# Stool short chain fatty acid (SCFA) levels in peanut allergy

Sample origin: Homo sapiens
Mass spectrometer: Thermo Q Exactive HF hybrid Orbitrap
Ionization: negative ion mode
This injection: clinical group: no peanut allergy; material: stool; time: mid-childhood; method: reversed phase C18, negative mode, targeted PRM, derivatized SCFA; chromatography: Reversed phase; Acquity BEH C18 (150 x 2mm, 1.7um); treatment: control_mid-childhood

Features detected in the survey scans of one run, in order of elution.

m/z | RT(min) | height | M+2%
178.9771 | 9.20 | 3.0e4 | -
151.0252 | 9.20 | 3.5e4 | -
205.0919 | 9.20 | 3.4e4 | -
315.1325 | 9.20 | 3.2e4 | -
174.0246 | 9.21 | 2.9e4 | -
225.0549 | 9.22 | 3.9e4 | -
182.0928 | 9.22 | 3.4e4 | -
241.0498 | 9.23 | 3.8e4 | -
329.1368 | 9.23 | 3.5e4 | -
229.1205 | 9.23 | 3.3e4 | -
281.1267 | 9.23 | 3.3e4 | -
185.0576 | 9.23 | 3.1e4 | -
308.1002 | 9.23 | 3.0e4 | -
332.1114 | 9.23 | 3.0e4 | -
213.0537 | 9.23 | 2.9e4 | -
285.9086 | 9.23 | 4.0e4 | -
194.9237 | 9.23 | 3.4e4 | -
163.0252 | 9.24 | 3.4e4 | -
281.0898 | 9.25 | 3.4e4 | -
160.0871 | 9.25 | 3.2e4 | -
199.0834 | 9.26 | 3.6e4 | -
262.0846 | 9.26 | 3.2e4 | -
209.0577 | 9.26 | 3.5e4 | -
209.0828 | 9.26 | 3.1e4 | -
358.1272 | 9.29 | 4.0e4 | -
174.0298 | 9.30 | 4.8e4 | -
212.9826 | 9.30 | 4.0e4 | -
352.1278 | 9.30 | 3.0e4 | -
348.1327 | 9.31 | 4.5e4 | -
303.9137 | 9.31 | 3.5e4 | -
302.1258 | 9.31 | 4.7e4 | -
195.9765 | 9.31 | 3.5e4 | -
199.0388 | 9.31 | 3.2e4 | -
292.1317 | 9.32 | 4.2e4 | -
290.1009 | 9.32 | 3.2e4 | -
229.1092 | 9.33 | 4.8e4 | -
156.0769 | 9.33 | 4.7e4 | -
298.1422 | 9.33 | 4.7e4 | -
347.1375 | 9.33 | 4.6e4 | -
368.1478 | 9.33 | 4.5e4 | -
205.0919 | 9.33 | 4.4e4 | -
363.1328 | 9.33 | 4.4e4 | -
300.1103 | 9.33 | 4.3e4 | -
170.0352 | 9.33 | 4.2e4 | -
311.1012 | 9.33 | 4.2e4 | -
337.1533 | 9.33 | 4.1e4 | -
378.1435 | 9.33 | 4.1e4 | -
229.1204 | 9.33 | 4.1e4 | -
265.1208 | 9.33 | 4.8e4 | -
329.1369 | 9.33 | 4.7e4 | -
282.0998 | 9.33 | 4.6e4 | -
263.0787 | 9.33 | 4.4e4 | -
261.0741 | 9.33 | 4.3e4 | -
156.0307 | 9.33 | 4.3e4 | -
326.1009 | 9.33 | 4.1e4 | -
182.0928 | 9.33 | 4.1e4 | -
321.1317 | 9.33 | 4.0e4 | -
349.1170 | 9.33 | 4.0e4 | -
318.1212 | 9.33 | 3.8e4 | -
334.1170 | 9.33 | 3.7e4 | -
269.0896 | 9.34 | 4.7e4 | -
281.1268 | 9.34 | 4.5e4 | -
151.0252 | 9.34 | 3.5e4 | -
174.0858 | 9.34 | 3.1e4 | -
176.0224 | 9.35 | 4.4e4 | -
332.1114 | 9.35 | 3.2e4 | -
183.0040 | 9.36 | 4.7e4 | -
233.9307 | 9.36 | 3.7e4 | -
212.8343 | 9.37 | 4.1e4 | -
347.0858 | 9.39 | 4.6e4 | -
363.0967 | 9.39 | 4.2e4 | -
312.1417 | 9.39 | 3.7e4 | -
316.9479 | 9.39 | 3.2e4 | -
458.0708 | 9.40 | 4.4e4 | -
153.0489 | 9.40 | 4.6e4 | -
263.1263 | 9.40 | 4.6e4 | -
301.1166 | 9.40 | 4.4e4 | -
241.0498 | 9.40 | 4.2e4 | -
285.1216 | 9.40 | 4.2e4 | -
262.0846 | 9.44 | 4.2e4 | -
160.0871 | 9.44 | 3.7e4 | -
174.0246 | 9.44 | 3.5e4 | -
254.0685 | 9.45 | 4.6e4 | -
378.1435 | 9.45 | 4.5e4 | -
334.1170 | 9.45 | 4.0e4 | -
281.0795 | 9.46 | 4.4e4 | -
310.1166 | 9.46 | 4.3e4 | -
381.1432 | 9.46 | 4.0e4 | -
332.1114 | 9.46 | 4.0e4 | -
171.0402 | 9.46 | 3.6e4 | -
227.0572 | 9.47 | 4.8e4 | -
156.0769 | 9.47 | 3.6e4 | -
220.1088 | 9.47 | 4.5e4 | -
225.8970 | 9.47 | 4.4e4 | -
311.1012 | 9.48 | 3.9e4 | -
310.9311 | 9.49 | 3.9e4 | -
251.0900 | 9.49 | 3.5e4 | -
244.1031 | 9.50 | 4.7e4 | -
352.1277 | 9.50 | 3.9e4 | -
167.0930 | 9.50 | 3.7e4 | -
345.1320 | 9.50 | 3.7e4 | -
199.0388 | 9.50 | 3.3e4 | -
198.0668 | 9.51 | 3.5e4 | -
212.9826 | 9.52 | 3.8e4 | -
310.9312 | 9.53 | 4.1e4 | -
164.9562 | 9.53 | 4.1e4 | -
315.1326 | 9.53 | 3.9e4 | -
154.0249 | 9.53 | 3.6e4 | -
233.9306 | 9.53 | 3.4e4 | -
195.9765 | 9.53 | 3.3e4 | -
227.0573 | 9.55 | 4.8e4 | -
209.0829 | 9.55 | 4.6e4 | -
259.1313 | 9.55 | 4.5e4 | -
170.0352 | 9.55 | 4.5e4 | -
163.0982 | 9.55 | 4.8e4 | -
381.1433 | 9.55 | 4.7e4 | -
198.0668 | 9.55 | 4.4e4 | -
352.1278 | 9.55 | 4.4e4 | -
261.0742 | 9.55 | 4.4e4 | -
296.1000 | 9.55 | 4.0e4 | -
334.1171 | 9.55 | 4.0e4 | -
320.1373 | 9.55 | 4.0e4 | -
174.0245 | 9.60 | 3.8e4 | -
177.0662 | 9.61 | 4.3e4 | -
367.1275 | 9.62 | 4.3e4 | -
380.1592 | 9.63 | 4.8e4 | -
332.1115 | 9.63 | 4.7e4 | -
285.1217 | 9.63 | 3.6e4 | -
271.1494 | 9.65 | 4.6e4 | -
364.1279 | 9.66 | 4.7e4 | -
299.1008 | 9.67 | 4.3e4 | -
161.0653 | 9.69 | 4.3e4 | -
310.9310 | 9.69 | 4.8e4 | -
320.1371 | 9.71 | 4.7e4 | -
302.1259 | 9.71 | 4.3e4 | -
251.0899 | 9.71 | 4.7e4 | -
279.1212 | 9.71 | 4.4e4 | -
188.0671 | 9.71 | 4.0e4 | -
308.1005 | 9.72 | 3.7e4 | -
334.1167 | 9.73 | 4.4e4 | -
156.0769 | 9.73 | 4.4e4 | -
174.0858 | 9.75 | 3.8e4 | -
233.9844 | 9.75 | 4.0e4 | -
319.1062 | 9.76 | 4.1e4 | -
177.0662 | 9.77 | 4.2e4 | -
172.0720 | 9.77 | 4.1e4 | -
163.0982 | 9.78 | 3.7e4 | -
268.1205 | 9.78 | 3.6e4 | -
334.1268 | 9.79 | 3.3e4 | -
167.0930 | 9.81 | 4.7e4 | -
188.0226 | 9.81 | 4.5e4 | -
256.1032 | 9.83 | 4.8e4 | -
274.1312 | 9.83 | 4.8e4 | -
198.0668 | 9.83 | 4.7e4 | -
296.1002 | 9.83 | 4.7e4 | -
153.0490 | 9.83 | 4.7e4 | -
263.1151 | 9.83 | 4.6e4 | -
344.1114 | 9.83 | 4.2e4 | -
199.0834 | 9.83 | 4.3e4 | -
281.0895 | 9.83 | 4.0e4 | -
263.1263 | 9.83 | 3.6e4 | -
380.1591 | 9.85 | 4.8e4 | -
292.1318 | 9.85 | 4.3e4 | -
156.0769 | 9.86 | 4.8e4 | -
175.0506 | 9.86 | 4.8e4 | -
268.1317 | 9.86 | 4.7e4 | -
290.1009 | 9.86 | 4.7e4 | -
349.1170 | 9.86 | 4.6e4 | -
196.0834 | 9.86 | 4.6e4 | -
160.0871 | 9.86 | 4.1e4 | -
230.0785 | 9.89 | 3.8e4 | -
164.9466 | 9.89 | 4.5e4 | -
188.0673 | 9.90 | 4.2e4 | -
175.9586 | 9.90 | 3.9e4 | -
360.1428 | 9.92 | 4.7e4 | -
292.1318 | 9.92 | 4.6e4 | -
281.0896 | 9.92 | 4.2e4 | -
203.1045 | 9.92 | 3.9e4 | -
263.0788 | 9.93 | 4.2e4 | -
302.1260 | 9.94 | 3.9e4 | -
199.0387 | 9.94 | 3.8e4 | -
184.9153 | 9.94 | 4.7e4 | -
212.9825 | 9.94 | 3.8e4 | -
326.1878 | 9.94 | 3.6e4 | -
285.1220 | 9.95 | 4.4e4 | -
221.0869 | 9.95 | 3.7e4 | -
340.1273 | 9.95 | 4.1e4 | -
176.0225 | 9.96 | 4.4e4 | -
174.0245 | 9.96 | 3.5e4 | -
344.1113 | 9.97 | 4.0e4 | -
154.0249 | 9.97 | 3.7e4 | -
161.0559 | 9.98 | 4.7e4 | -
349.1532 | 10.02 | 4.8e4 | -
296.1002 | 10.02 | 4.8e4 | -
184.9153 | 10.02 | 4.3e4 | -
188.0226 | 10.02 | 3.9e4 | -
251.0901 | 10.05 | 4.3e4 | -
360.1428 | 10.07 | 4.3e4 | -
161.0114 | 10.09 | 3.7e4 | -
345.1318 | 10.10 | 4.3e4 | -
322.1422 | 10.11 | 4.7e4 | -
172.0720 | 10.11 | 4.7e4 | -
230.0874 | 10.11 | 4.1e4 | -
281.0898 | 10.13 | 4.3e4 | -
168.0559 | 10.13 | 4.2e4 | -
263.1262 | 10.13 | 4.1e4 | -
188.0226 | 10.14 | 4.2e4 | -
320.1374 | 10.14 | 4.1e4 | -
184.9153 | 10.14 | 4.1e4 | -
163.0981 | 10.16 | 4.3e4 | -
220.1200 | 10.16 | 3.9e4 | -
166.0249 | 10.16 | 4.5e4 | -
175.0811 | 10.17 | 4.7e4 | -
205.0919 | 10.17 | 4.1e4 | -
180.0883 | 10.18 | 4.7e4 | -
227.0572 | 10.18 | 4.4e4 | -
176.0225 | 10.18 | 4.2e4 | -
202.0808 | 10.19 | 4.7e4 | -
292.1317 | 10.19 | 4.5e4 | -
268.1317 | 10.19 | 4.2e4 | -
332.1114 | 10.21 | 4.1e4 | -
184.9152 | 10.22 | 4.4e4 | -
349.1170 | 10.23 | 4.4e4 | -
338.1484 | 10.25 | 4.8e4 | -
360.1329 | 10.25 | 4.6e4 | -
269.0896 | 10.26 | 4.4e4 | -
199.0833 | 10.29 | 4.8e4 | -
161.0559 | 10.33 | 4.7e4 | -
208.0915 | 10.37 | 4.8e4 | -
290.1009 | 10.39 | 4.8e4 | -
334.1170 | 10.39 | 4.7e4 | -
201.0969 | 10.42 | 4.2e4 | -
263.1262 | 10.43 | 4.6e4 | -
296.9978 | 10.44 | 4.7e4 | -
233.9844 | 10.45 | 4.6e4 | -
290.1009 | 10.45 | 4.6e4 | -
317.1268 | 10.45 | 4.6e4 | -
247.1027 | 10.45 | 4.6e4 | -
328.1529 | 10.46 | 4.8e4 | -
360.1329 | 10.48 | 4.8e4 | -
323.1013 | 10.54 | 4.7e4 | -
168.0559 | 10.55 | 4.8e4 | -
233.1545 | 10.55 | 4.8e4 | -
328.1529 | 10.56 | 4.6e4 | -
319.1427 | 10.57 | 4.1e4 | -
334.1168 | 10.60 | 4.7e4 | -
318.1110 | 10.61 | 4.7e4 | -
170.0352 | 10.61 | 4.6e4 | -
167.0930 | 10.61 | 4.4e4 | -
350.1374 | 10.61 | 4.3e4 | -
175.0811 | 10.65 | 4.7e4 | -
227.0573 | 10.67 | 4.0e4 | -
184.9153 | 10.68 | 4.5e4 | -
281.0795 | 10.68 | 4.5e4 | -
167.0930 | 10.69 | 4.3e4 | -
376.1641 | 10.73 | 4.5e4 | -
198.0668 | 10.73 | 4.6e4 | -
290.1010 | 10.75 | 4.5e4 | -
339.2000 | 10.75 | 4.2e4 | -
358.1273 | 10.77 | 4.5e4 | -
302.1259 | 10.79 | 4.8e4 | -
239.0936 | 10.80 | 4.7e4 | -
172.0720 | 10.81 | 4.0e4 | -
299.1375 | 10.82 | 4.6e4 | -
165.0298 | 10.83 | 4.4e4 | -
311.1012 | 10.84 | 4.7e4 | -
340.1528 | 10.88 | 4.7e4 | -
161.0559 | 10.89 | 4.7e4 | -
221.0870 | 10.91 | 4.8e4 | -
372.1430 | 10.91 | 4.6e4 | -
360.1429 | 10.91 | 4.6e4 | -
291.1003 | 10.91 | 4.3e4 | -
210.0517 | 10.92 | 4.7e4 | -
231.1077 | 10.95 | 4.4e4 | -
302.1259 | 10.95 | 4.6e4 | -
367.1638 | 10.96 | 4.6e4 | -
349.1170 | 10.97 | 4.7e4 | -
